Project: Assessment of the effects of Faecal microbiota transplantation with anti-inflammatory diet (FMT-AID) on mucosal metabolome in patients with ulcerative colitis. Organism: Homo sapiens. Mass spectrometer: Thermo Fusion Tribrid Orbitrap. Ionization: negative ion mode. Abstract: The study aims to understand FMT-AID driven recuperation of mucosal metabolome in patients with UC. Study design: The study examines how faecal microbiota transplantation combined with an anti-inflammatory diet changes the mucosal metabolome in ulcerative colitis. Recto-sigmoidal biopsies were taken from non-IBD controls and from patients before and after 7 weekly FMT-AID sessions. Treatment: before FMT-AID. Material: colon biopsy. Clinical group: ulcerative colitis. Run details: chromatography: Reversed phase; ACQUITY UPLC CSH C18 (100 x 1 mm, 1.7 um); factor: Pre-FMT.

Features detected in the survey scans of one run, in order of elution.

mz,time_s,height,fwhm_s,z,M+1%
474.2628,639,4.9e4,16,-,-
355.3219,639,4.5e4,12,-,-
391.2868,639,4.2e4,11,-,-
413.2311,639,2.4e4,7,-,-
329.2698,639,1.5e4,9,-,-
327.2332,639,1.3e4,30,-,-
482.3031,639,1.2e4,100,-,-
265.1566,641,1.8e4,27,-,-
311.1793,641,1.7e4,21,-,-
267.1549,641,1.4e4,84,-,-
552.3678,641,1.0e4,7,-,-
138.0559,641,9.5e3,25,-,-
760.5588,641,8.7e3,12,-,-
333.2445,641,8.2e3,7,-,-
297.2076,641,7.8e3,11,-,-
372.3121,642,2.7e4,11,-,-
311.2293,642,1.1e4,80,-,-
325.2490,642,1.0e4,80,-,-
355.1952,644,2.5e4,149,-,-
333.1841,644,2.1e4,9,-,-
72.9929,644,8.8e3,23,-,-
243.1966,646,4.8e4,7,-,-
481.2996,646,3.9e4,107,-,-
405.1740,646,3.9e4,9,-,-
284.2233,646,3.8e4,9,-,-
600.2037,646,3.6e4,9,-,-
395.2440,646,3.4e4,5,-,-
592.2655,646,2.6e4,16,-,-
311.1793,646,1.7e4,23,-,-
544.2668,646,1.7e4,36,-,-
353.1795,646,1.5e4,164,-,-
130.9286,646,1.4e4,14,-,-
270.2157,646,1.3e4,14,-,-
125.0692,646,1.3e4,12,-,-
185.1183,646,1.2e4,76,-,-
564.2406,646,1.1e4,7,-,-
636.2534,646,1.1e4,12,-,-
100.9446,646,9.1e3,27,-,-
578.3028,646,8.7e3,11,-,-
465.2986,646,7.6e3,11,-,-
